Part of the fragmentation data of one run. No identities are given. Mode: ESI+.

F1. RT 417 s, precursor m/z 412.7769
         m/z      rel_int
     125.002            6
     163.019           12
     181.020            6
     184.045            4
     184.074            8
     216.979            5
     313.274            4
     317.167            4
     319.193           24
     320.192            7
     337.073            5
     337.125            7
     337.200          100
     338.199           14
     339.219           12
     341.199            7
     341.233            7
     355.163            4
     355.214           20
     356.222            5
     359.237            7
     360.212            4

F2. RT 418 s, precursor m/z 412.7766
         m/z      rel_int
      95.072            7
     110.101            4
     125.003           11
     163.016           12
     175.019            4
     181.031            5
     184.072            8
     243.123            5
     319.155            7
     319.197           18
     320.189            5
     321.198            4
     337.202          100
     338.209           28
     339.189            8
     339.220           13
     355.216           10
     357.218            6
     359.228            8
     360.178            4
     360.269            5
     411.271            5

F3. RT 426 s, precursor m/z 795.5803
         m/z      rel_int
     146.983           31
     184.074          100
     591.513            5
     613.455            3
     613.505           11
     625.519           11
     723.495           10
     737.421            3
     737.513           10
     738.522            4
     749.452            5
     749.515           16
     750.516            5
     780.553            3
     782.566           15
     783.582           10
     784.588            4
     786.613           10
     787.610            6

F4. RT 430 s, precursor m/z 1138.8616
         m/z      rel_int
     146.982           15
     603.515            3
     603.543            3
     625.510           14
     626.520            7
     749.400            4
     749.509           27
     750.509           14
     808.583          100
     809.452            5
     809.587           51
     810.585           16

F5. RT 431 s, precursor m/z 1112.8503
         m/z      rel_int
     146.982           27
     577.508            6
     578.500            3
     599.500           17
     600.502            8
     601.519            4
     721.457            8
     723.395            3
     723.494           25
     724.498           16
     725.504            5
     780.496            3
     780.555           12
     781.561            3
     782.358            5
     782.562          100
     783.571           61
     784.577           13
     785.563            4
     808.578            9

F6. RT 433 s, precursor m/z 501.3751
         m/z      rel_int
     105.042            3
     184.070            5
     501.377          100

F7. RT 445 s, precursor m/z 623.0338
         m/z      rel_int
     184.077            5
     245.934            5
     269.938            5
     289.947            9
     290.932            6
     329.945            5
     331.952            9
     351.963           10
     393.969           26
     395.950            7
     411.979            5
     413.978           13
     415.970           18
     455.979           21
     475.997           26
     477.989           38
     478.978           10
     540.003           96
     541.001           12
     558.016           30
     559.022            7
     623.031          100

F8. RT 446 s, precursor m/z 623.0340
         m/z      rel_int
     204.976            8
     289.940            7
     311.943            7
     329.960            7
     331.959           13
     333.948            7
     349.956            7
     351.958           12
     353.958            8
     393.965           27
     395.968            7
     413.973           23
     415.969           17
     455.990           21
     457.982            9
     475.995           21
     477.990           43
     478.981            8
     540.005          100
     541.009           13
     558.012           42
     623.030           95

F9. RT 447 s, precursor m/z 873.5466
         m/z      rel_int
      95.056            4
     133.080            4
     146.975            3
     177.082            4
     184.077           14
     333.242            3
     581.365            3
     603.518            5
     622.644            3
     625.506            9
     626.519            5
     749.509           23
     750.503            5
     782.538            4
     806.564            5
     808.476           20
     808.581          100
     809.594           30
     810.584            4
     870.536            3
     870.583            8
     871.508            3

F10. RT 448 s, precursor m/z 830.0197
         m/z      rel_int
     133.068            9
     133.089           17
     175.093            7
     184.040            9
     184.075          100
     185.078           11
     202.084            6
     221.111            8
     237.140            6
     291.203            6
     502.342            6
     504.335           11
     649.516           12
     758.468            7
     770.562            8
     773.496            7
     774.469            6
     782.577           15
     808.562           17
     809.581           11
     826.482            9
     830.011           47

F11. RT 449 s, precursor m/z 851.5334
         m/z      rel_int
     133.089            9
     146.985           18
     147.089            5
     175.095            8
     184.079           16
     208.003            5
     599.489           14
     721.464            6
     723.486           21
     724.509            9
     780.541            9
     781.557           14
     782.357            5
     782.566          100
     783.478            8
     783.561           49
     784.553           10
     796.614            8
     808.575            8
     809.550            6
     809.602            9
     851.536           11

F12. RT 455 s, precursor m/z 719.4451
         m/z      rel_int
     184.073          100
     185.050            3
     185.080            9
     271.180            4
     327.227            7
     577.510            3
     715.942            5
     719.441           20

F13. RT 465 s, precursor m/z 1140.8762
         m/z      rel_int
     146.984           14
     577.515            4
     599.500           12
     600.496            5
     721.481            3
     723.490           27
     724.452            6
     724.495           10
     725.481            4
     780.549           14
     781.556            8
     782.381            4
     782.570          100
     783.571           45
     784.577           15
     808.585            9
     809.591            5

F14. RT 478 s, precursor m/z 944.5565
         m/z      rel_int
     146.982           59
     184.067           16
     185.073            7
     188.008            6
     465.219            9
     603.442            7
     603.509           10
     604.548           10
     625.480           14
     625.519           38
     626.517           21
     749.450           11
     749.500           32
     750.513           29
     751.528            9
     752.530            5
     808.397           10
     808.511           22
     808.580          100
     809.519           17
     809.590           41
     810.561           15

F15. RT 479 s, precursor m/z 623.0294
         m/z      rel_int
     204.969            7
     206.973            9
     289.947           16
     291.934            8
     329.954            8
     331.947           16
     351.951            8
     353.949           15
     373.963            8
     391.969            7
     393.974           26
     411.986            9
     413.970           21
     415.973           13
     455.990           24
     457.988            8
     475.994           36
     477.986           41
     540.007           92
     540.988           10
     558.018           38
     623.037          100

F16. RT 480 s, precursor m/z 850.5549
         m/z      rel_int
     146.984          100
     184.076           28
     265.241            6
     467.229            6
     504.349            7
     577.485            7
     577.524           11
     599.495           23
     600.404            8
     600.495           13
     601.504           13
     721.490           10
     723.422           10
     723.504           41
     724.509           16
     725.480            7
     780.539           14
     782.570           79
     783.512           16
     783.575           26
     784.564            7
     796.586            6

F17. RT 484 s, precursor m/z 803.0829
         m/z      rel_int
     146.985           17
     184.074          100
     185.078            8
     198.088           25
     603.529            4
     613.532            4
     623.506            4
     625.515            9
     626.530            3
     747.492            4
     749.507           13
     796.567            7
     800.633            7

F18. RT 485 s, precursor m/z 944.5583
         m/z      rel_int
     146.984           29
     184.070           22
     218.981            5
     226.938            7
     599.484           11
     603.530            7
     604.525            6
     625.446           12
     625.513           28
     626.526           14
     723.510            6
     749.385            6
     749.501           30
     750.474           13
     750.510           14
     751.512           14
     782.555            8
     808.405            6
     808.575          100
     809.543           18
     809.591           32
     810.594           12

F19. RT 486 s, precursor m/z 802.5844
         m/z      rel_int
     146.980            8
     184.074          100
     185.074            6
     198.090           17
     623.505            4
     625.510            5
     737.524            5
     749.502            5
     750.516            4
     796.580           11
     797.586            6
     799.594            4

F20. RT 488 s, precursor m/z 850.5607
         m/z      rel_int
     146.958            9
     146.984          100
     164.995            8
     184.041           10
     184.074           41
     244.972            6
     577.507           22
     578.478            6
     578.506            7
     597.483           16
     599.503           43
     600.484           13
     723.362            6
     723.486           73
     724.508           16
     780.533           16
     782.439            7
     782.502           42
     782.575           70
     783.520           17
     783.585           38
     784.566           10

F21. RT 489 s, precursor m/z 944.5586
         m/z      rel_int
     146.983           67
     184.075           17
     263.242            7
     352.920            7
     465.230            7
     603.532           20
     604.541           14
     625.439           12
     625.514           40
     626.469           15
     626.538           27
     749.508           50
     750.474            9
     750.517           21
     751.520           10
     806.577            8
     808.483           16
     808.585          100
     809.391            8
     809.584           47
     810.588           28
     810.636           12

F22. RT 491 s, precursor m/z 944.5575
         m/z      rel_int
     146.984           42
     164.995            6
     184.071            7
     603.550           15
     605.531            6
     625.518           37
     626.502           13
     627.549            6
     749.378            6
     749.424            8
     749.509           42
     750.424            6
     750.500           12
     751.520            7
     782.551            8
     808.588          100
     809.479           13
     809.586           44
     810.560           10
     810.609           18
     811.715            6
     876.608            6

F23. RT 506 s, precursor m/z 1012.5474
         m/z      rel_int
     146.986           42
     184.084            6
     305.970           10
     605.536            7
     625.521           28
     626.426            6
     626.523           10
     724.477           10
     749.523           19
     750.479           23
     751.504            6
     782.561           18
     796.595           10
     797.539            5
     808.458            5
     808.578          100
     809.599           45
     810.523           11
     810.593           10
     835.668            8
     876.565            7
     877.546            6

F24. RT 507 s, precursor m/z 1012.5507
         m/z      rel_int
     146.984           47
     184.073           14
     603.533            6
     625.514           19
     626.467            8
     626.519           19
     723.517           10
     749.480           18
     749.519           26
     750.522           24
     751.512            7
     782.542            8
     783.569            9
     796.577           19
     797.556            8
     797.608            8
     808.382           10
     808.464            9
     808.577          100
     809.494           16
     809.590           62
     810.602           17

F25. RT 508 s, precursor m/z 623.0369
         m/z      rel_int
     125.997            8
     274.933            8
     289.941           11
     290.929           11
     291.933            7
     331.947            9
     351.953           11
     373.958           10
     393.965           17
     411.979            7
     413.976           17
     415.972           16
     455.993           24
     475.994           30
     477.993           42
     540.008          100
     540.976           10
     541.015           13
     557.955            7
     558.006           30
     559.024            9
     623.032           76

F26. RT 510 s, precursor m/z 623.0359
         m/z      rel_int
     226.952            8
     248.990            9
     289.937           13
     331.954           17
     333.956            8
     349.971           14
     351.957           18
     393.974           28
     413.976           13
     415.966           11
     455.989           13
     457.960           10
     475.946           12
     475.991           27
     477.987           36
     478.976           10
     539.923            8
     540.006          100
     540.981           12
     541.014           12
     558.015           55
     623.028           81

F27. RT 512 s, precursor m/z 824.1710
         m/z      rel_int
     146.984           50
     164.995           10
     184.073          100
     625.530           16
     639.544           16
     640.549           12
     749.514           20
     750.500           14
     750.557           10
     756.555           10
     757.565            9
     763.489            9
     763.541           16
     764.547           15
     764.627            9
     765.457           10
     782.565           14
     796.558           14
     808.573           35
     809.588           18
     810.586           10
     822.594           41

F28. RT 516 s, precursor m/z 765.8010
         m/z      rel_int
     146.983            4
     164.009            3
     184.074          100
     185.076           25
     186.080           11
     762.586           10
     763.591            4

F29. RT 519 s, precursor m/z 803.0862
         m/z      rel_int
     146.984           13
     184.074          100
     185.078            9
     198.092           11
     603.514            4
     613.513            5
     625.515           11
     737.507            4
     749.503            9
     750.522            3
     796.580           12
     797.592            8
     798.587            5
     799.613            4
     800.627            8

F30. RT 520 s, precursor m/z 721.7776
         m/z      rel_int
     184.072          100
     185.077            8
     200.949            6
     206.156            5
     226.951           13
     232.131            6
     234.918            5
     265.132            5
     277.214            6
     290.225            5
     349.178            5
     380.946            7
     417.893            5
     436.147            5
     482.368            6
     577.502            6
     577.861            4
     578.490            8
     579.527           10
     613.502            5
     657.380            5
     721.775           12

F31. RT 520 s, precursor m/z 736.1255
         m/z      rel_int
     184.026            3
     184.074          100
     185.079           11
     226.942            3
     734.563           14

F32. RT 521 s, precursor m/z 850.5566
         m/z      rel_int
     146.984           94
     184.072           33
     226.959            8
     577.518           23
     578.513           12
     599.449           17
     599.499           45
     600.472           13
     600.505           12
     613.492            9
     723.416           12
     723.489           54
     724.409            8
     724.479           13
     780.564           12
     782.362            9
     782.423           10
     782.567          100
     783.456           10
     783.546           36
     784.583           11
     796.524            8

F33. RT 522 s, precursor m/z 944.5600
         m/z      rel_int
     146.984           51
     184.041            5
     184.074           19
     200.954            5
     305.974            5
     465.229            6
     603.529            8
     625.516           26
     626.530           13
     749.509           47
     750.510           20
     750.568            7
     751.507            9
     796.572            5
     796.613            5
     808.471           10
     808.583          100
     809.511           13
     809.589           44
     810.579           14
     811.589            5
     940.598            6

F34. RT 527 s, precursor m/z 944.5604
         m/z      rel_int
     146.982           70
     184.078           10
     603.535           17
     625.437           12
     625.507           20
     626.489            9
     626.526           10
     627.528           10
     749.374           10
     749.505           55
     750.517           25
     750.575            9
     751.485            7
     751.532            8
     752.512            9
     808.442           11
     808.581          100
     809.428           10
     809.502           14
     809.580           40
     809.653           12
     810.590           17

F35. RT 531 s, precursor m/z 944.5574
         m/z      rel_int
     146.984           80
     184.077           18
     200.960            7
     226.957            7
     270.976            7
     603.534           21
     604.525            7
     604.565            8
     625.393            8
     625.522           24
     626.521           26
     749.494           32
     750.504           28
     751.530            9
     782.594            7
     796.585            7
     808.585          100
     809.373            8
     809.587           52
     810.579           17
     811.613           10
     878.589            7

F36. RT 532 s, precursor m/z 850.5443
         m/z      rel_int
     146.987           18
     184.077           21
     216.925            8
     226.945            5
     599.510            6
     600.471            7
     615.827            5
     711.638            5
     723.409            9
     723.478           16
     724.495            7
     780.519            6
     781.553            8
     782.567          100
     783.567           43
     784.534            8
     784.596           12
     790.532            5
     796.545           12
     796.589           20
     808.584            5
     850.545            9

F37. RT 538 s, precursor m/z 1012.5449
         m/z      rel_int
     146.988           23
     200.956            9
     226.941            8
     270.975            7
     498.884            8
     604.535           12
     613.496            9
     615.544            7
     625.505           22
     626.527            9
     749.513           26
     750.484           11
     750.526           14
     751.519            9
     782.551            7
     796.537            7
     808.404            7
     808.584          100
     809.449            8
     809.583           58
     810.589           10
     876.530           11

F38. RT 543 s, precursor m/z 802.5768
         m/z      rel_int
     146.984           10
     183.988            3
     184.076          100
     185.075            9
     198.090            6
     200.944            4
     226.951           10
     262.945            3
     270.976            7
     326.903            3
     625.519            5
     737.443            3
     737.513            4
     739.522            6
     749.527            5
     750.527            4
     796.568           10
     797.594            5
     798.599            5
     800.610            5
     800.638            5

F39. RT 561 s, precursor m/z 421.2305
         m/z      rel_int
     141.093           14
     146.984          100
     148.941            9
     158.961           20
     164.997           10
     203.051           22
     216.918           12
     218.920            8
     221.028           17
     221.055           56
     226.944           14
     241.172            6
     321.139           91
     322.112            6
     322.155            8
     323.148           15
     377.194            7
     421.228           85

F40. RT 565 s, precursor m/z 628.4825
         m/z      rel_int
     158.962            5
     200.951            3
     216.925           11
     218.923            5
     226.953           11
     349.195            3
     560.324            6
     560.390            4
     560.498          100
     561.505           36
     562.504           11

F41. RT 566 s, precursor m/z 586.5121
         m/z      rel_int
     135.008           17
     158.968            9
     175.023            5
     177.072            4
     192.927            4
     200.950            9
     244.979           10
     310.312            4
     381.299            5
     586.507          100

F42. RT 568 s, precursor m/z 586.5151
         m/z      rel_int
     132.991            5
     135.001            9
     158.967            7
     200.911            4
     200.951           13
     216.924            6
     244.979            7
     326.899            4
     586.513          100

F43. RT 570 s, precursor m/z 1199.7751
         m/z      rel_int
     239.100            2
     297.154            1
     362.921            2
     563.204            2
     731.372            2
     732.416            2
     786.346            2
     796.571            1
     809.592            2
    1197.754            7
    1199.779          100

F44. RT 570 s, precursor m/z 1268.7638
         m/z      rel_int
     515.860            4
     796.564            5
     808.596            6
    1197.748            6
    1198.777            4
    1199.048            4
    1199.495            6
    1199.553            6
    1199.600           13
    1199.770          100
    1200.781           72
    1201.616            5
    1201.781           34
    1202.796           15

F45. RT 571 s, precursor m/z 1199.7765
         m/z      rel_int
     226.952            6
     362.928            2
     429.092            2
     452.069            2
     503.101            1
     710.755            1
     738.514            2
     782.583            2
     786.349            1
     796.586            2
     808.529            1
     808.583            3
     809.568            2
     856.811            1
     864.624            1
     950.496            1
    1197.708            1
    1197.764            3
    1197.811            2
    1199.776          100

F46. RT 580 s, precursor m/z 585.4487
         m/z      rel_int
     135.006            6
     158.965           15
     174.998            6
     190.926            6
     200.950           14
     216.926           18
     226.954            9
     242.849            6
     244.975           12
     249.909            6
     299.168            6
     301.207            9
     304.242            8
     314.992            7
     333.159            9
     529.390            6
     583.390            6
     585.445          100

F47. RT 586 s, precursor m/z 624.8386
         m/z      rel_int
     158.967           32
     200.951           11
     216.922           39
     218.922            8
     226.949           41
     244.974            5
     250.929            4
     268.937            3
     292.927            5
     294.933            6
     351.958            4
     354.886            4
     393.973            4
     413.979            6
     477.989            6
     539.952            4
     540.002           22
     558.012           10
     621.922            7
     622.029          100
     622.949            5
     623.034           18

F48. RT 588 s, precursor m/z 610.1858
         m/z      rel_int
     135.009           36
     149.048           11
     167.058           57
     200.955          100
     225.044           12
     239.098           48
     240.094           14
     270.982           24
     281.053           13
     283.247           11
     283.263           16
     285.008           34
     299.061           42
     303.023           16
     344.963           12
     355.015           11
     355.065           82
     356.072           23
     357.071           20
     418.958           11
     418.993           22
     419.997           11

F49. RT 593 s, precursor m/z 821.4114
         m/z      rel_int
     146.976            5
     157.087            4
     158.159            3
     158.963            5
     216.925            6
     218.920            5
     226.952           13
     270.979            4
     325.174            4
     352.901            4
     362.919            4
     685.299            4
     685.430          100
     686.441           43
     687.424           16
     703.437            4

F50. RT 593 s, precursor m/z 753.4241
         m/z      rel_int
     158.961            5
     184.075           11
     200.956            5
     216.869            5
     216.921           14
     218.909            6
     226.947           12
     244.975            4
     270.980            5
     352.900            4
     356.989            3
     422.867            5
     430.928            3
     495.255            6
     551.324            3
     586.511            4
     685.237            4
     685.346           19
     685.437          100
     686.292            4
     686.435           50
     687.449           12

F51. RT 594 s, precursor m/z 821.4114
         m/z      rel_int
     146.980            5
     153.148            4
     157.089            5
     158.158            3
     158.958            3
     176.068            4
     200.956            3
     216.921           15
     218.921            7
     226.948           14
     270.978            4
     412.849            3
     420.868            3
     421.207            5
     640.534            4
     685.334           12
     685.436          100
     686.342            6
     686.439           40
     687.338            4
     687.408            5
     687.447            7

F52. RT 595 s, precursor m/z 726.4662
         m/z      rel_int
     588.530            4
     685.433          100
     686.439           47
     687.441           11

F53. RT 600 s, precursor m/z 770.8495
         m/z      rel_int
     135.011            4
     146.982            7
     158.964           19
     164.011            5
     176.068            3
     184.028            5
     184.074           60
     200.951            7
     210.055            3
     216.925            3
     226.915           13
     226.950          100
     227.959            4
     294.932            7
     314.996            4
     351.199            3
     362.930           17
     363.914            3
     430.887            6
     430.936            3
     587.491            3

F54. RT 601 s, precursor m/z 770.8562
         m/z      rel_int
     146.982            5
     158.934            6
     158.964           21
     184.076          100
     198.092            4
     216.924            7
     226.949           75
     227.955            4
     294.934           11
     325.202            3
     362.926           19
     430.890            8
     430.913            8
     566.525            4
     709.490            3

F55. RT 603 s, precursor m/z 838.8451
         m/z      rel_int
     135.008            4
     146.987           18
     158.963           11
     173.075            4
     178.125            4
     184.073           15
     200.956            9
     206.855            3
     226.954          100
     270.966            5
     294.924            6
     329.246            3
     336.852            3
     362.929           24
     363.936            3
     430.911           21
     433.975            4
     566.893            4
     782.569            7
     835.544            4

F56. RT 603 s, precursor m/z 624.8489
         m/z      rel_int
     158.968           21
     216.922           37
     218.919           12
     226.952           53
     294.938            4
     331.964            4
     351.965            3
     391.975            4
     393.887            5
     393.966           10
     413.967            3
     455.992            4
     477.995            8
     540.005           18
     541.018            3
     557.986            3
     558.030            8
     621.886           11
     622.037          100
     622.997            9
     623.036           16

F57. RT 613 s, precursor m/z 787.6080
         m/z      rel_int
     146.976            3
     184.075          100
     185.079            8
     200.954            4
     226.953           13
     315.004            3
     787.605            5

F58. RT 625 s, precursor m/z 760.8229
         m/z      rel_int
     135.009            6
     158.965            7
     184.074          100
     185.076            6
     200.950            6
     216.919           14
     218.911            4
     226.952           38
     270.980            6
     286.894            4
     294.939            3
     352.903            6
     420.880            6

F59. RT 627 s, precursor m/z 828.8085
         m/z      rel_int
     135.006            6
     146.986            5
     158.962           16
     184.076           11
     200.955           14
     216.922           32
     218.915           12
     226.952          100
     227.953            7
     270.976            8
     284.908           11
     294.942           15
     352.895           20
     362.929           13
     420.889           11
     422.825            5
     422.890            6
     430.913            7
     488.885            6
     498.897            6
     692.856            5
     825.564            6

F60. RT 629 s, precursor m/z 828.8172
         m/z      rel_int
     134.991            7
     135.009            6
     146.979            7
     158.943            8
     158.962            9
     176.072            6
     200.952           22
     216.922           38
     218.918            9
     226.954          100
     230.123            6
     270.982           18
     294.935            9
     352.894           27
     354.838            6
     354.895           12
     362.923           13
     404.912            7
     420.891           18
     421.229            7
     472.896            6
     488.834            6

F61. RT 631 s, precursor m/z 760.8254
         m/z      rel_int
     158.967           10
     184.075          100
     185.077            4
     216.924           20
     218.911            4
     226.952           48
     227.955            3
     270.977            7
     352.863            5
     352.898           10
     362.906            4
     362.940            4

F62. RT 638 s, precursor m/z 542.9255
         m/z      rel_int
     104.120            5
     132.988            5
     135.005          100
     158.966           10
     162.054            7
     200.952           32
     213.002            8
     226.958           13
     270.973            9
     336.905            5

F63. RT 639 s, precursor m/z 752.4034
         m/z      rel_int
     158.964            4
     184.077            5
     200.950            4
     216.925            4
     226.946            9
     270.975            5
     616.534            4
     616.583            8
     617.572            4
     693.359            5
     709.382          100
     710.382           44
     711.275            6
     711.383           67
     712.295            6
     712.390           31
     713.388            9
     750.409            4

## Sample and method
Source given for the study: animalia
Mass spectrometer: maXis
Preparation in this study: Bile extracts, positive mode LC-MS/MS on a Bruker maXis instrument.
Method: positive mode LC-MS/MS, maXis
Material: bile
Project: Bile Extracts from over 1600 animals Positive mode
